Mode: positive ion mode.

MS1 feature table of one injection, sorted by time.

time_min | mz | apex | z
15.52 | 588.554 | 4.5e1 | -
15.52 | 624.649 | 4.0e1 | -
15.52 | 609.615 | 3.3e1 | -
15.52 | 581.590 | 3.2e1 | -
15.52 | 523.503 | 2.7e1 | -
15.52 | 570.596 | 2.1e1 | -
15.52 | 585.622 | 1.8e1 | -
15.52 | 695.695 | 1.1e1 | -
15.52 | 716.195 | 1.0e1 | -
15.53 | 560.526 | 4.2e1 | -
15.53 | 525.521 | 3.4e1 | -
15.53 | 572.522 | 3.0e1 | -
15.53 | 676.684 | 2.6e1 | -
15.53 | 575.535 | 2.5e1 | -
15.53 | 658.625 | 2.5e1 | -
15.53 | 667.676 | 2.2e1 | -
15.53 | 599.526 | 1.6e1 | -
15.53 | 927.238 | 1.6e1 | -
15.53 | 113.518 | 1.4e1 | -
15.54 | 526.536 | 4.6e1 | -
15.54 | 565.560 | 4.5e1 | -
15.54 | 512.525 | 3.4e1 | -
15.54 | 637.643 | 2.8e1 | -
15.54 | 453.793 | 2.1e1 | -
15.54 | 533.505 | 2.0e1 | -
15.54 | 504.456 | 1.9e1 | -
15.54 | 352.314 | 1.2e1 | -
15.54 | 102.074 | 8.1e0 | -
15.55 | 618.591 | 4.6e1 | -
15.55 | 607.585 | 3.8e1 | -
15.55 | 600.556 | 3.5e1 | -
15.55 | 586.528 | 3.2e1 | -
15.55 | 537.518 | 2.9e1 | -
15.55 | 185.991 | 1.2e1 | -
15.55 | 102.505 | 1.0e1 | -
15.56 | 245.886 | 4.3e1 | -
15.56 | 510.501 | 3.9e1 | -
15.56 | 616.588 | 3.8e1 | -
15.56 | 569.599 | 1.8e1 | -
15.56 | 715.194 | 1.8e1 | -
15.56 | 514.537 | 1.8e1 | -
15.57 | 610.626 | 5.1e1 | -
15.57 | 115.965 | 4.3e1 | -
15.57 | 542.566 | 3.2e1 | -
15.57 | 165.991 | 3.0e1 | -
15.57 | 677.668 | 1.9e1 | -
15.57 | 113.970 | 1.2e1 | -
15.57 | 505.457 | 1.1e1 | -
15.57 | 273.170 | 9.1e0 | -
15.58 | 604.592 | 5.2e1 | -
15.58 | 686.662 | 2.6e1 | -
15.58 | 521.483 | 1.9e1 | -
15.58 | 712.668 | 1.6e1 | -
15.58 | 464.425 | 1.3e1 | -
15.58 | 112.088 | 1.2e1 | -
15.58 | 124.972 | 8.1e0 | -
15.58 | 540.554 | 5.0e1 | -
15.58 | 646.629 | 4.5e1 | -
15.58 | 553.556 | 3.5e1 | -
15.59 | 595.600 | 3.8e1 | -
15.59 | 579.578 | 3.6e1 | -
15.59 | 651.665 | 2.5e1 | -
15.59 | 625.658 | 1.7e1 | -
15.59 | 102.130 | 1.5e1 | -
15.59 | 125.970 | 1.3e1 | -
15.59 | 472.500 | 1.0e1 | -
15.60 | 602.563 | 4.6e1 | -
15.60 | 520.498 | 4.1e1 | -
15.60 | 663.669 | 2.3e1 | -
15.61 | 630.597 | 4.4e1 | -
15.61 | 638.654 | 4.4e1 | -
15.61 | 407.341 | 3.6e1 | -
15.61 | 494.477 | 3.4e1 | -
15.61 | 642.599 | 3.1e1 | -
15.61 | 563.543 | 3.1e1 | -
15.61 | 103.959 | 2.9e1 | -
15.61 | 572.517 | 2.9e1 | -
15.61 | 101.966 | 1.6e1 | -
15.61 | 752.696 | 1.2e1 | -
15.62 | 624.648 | 5.0e1 | -
15.62 | 101.010 | 2.7e1 | -
15.62 | 611.631 | 2.6e1 | -
15.62 | 570.593 | 2.5e1 | -
15.62 | 506.471 | 2.4e1 | -
15.62 | 675.672 | 2.2e1 | -
15.63 | 537.528 | 3.3e1 | -
15.63 | 399.304 | 2.0e1 | -
15.63 | 100.958 | 1.6e1 | -
15.63 | 557.464 | 1.4e1 | -
15.63 | 113.514 | 1.0e1 | -
15.64 | 664.676 | 3.7e1 | -
15.64 | 640.603 | 3.6e1 | -
15.64 | 575.532 | 2.7e1 | -
15.64 | 507.278 | 2.5e1 | -
15.64 | 637.633 | 2.0e1 | -
15.64 | 544.478 | 1.9e1 | -
15.64 | 140.959 | 1.5e1 | -
15.64 | 286.909 | 1.4e1 | -
15.64 | 167.987 | 1.1e1 | -
15.64 | 512.514 | 3.7e1 | -
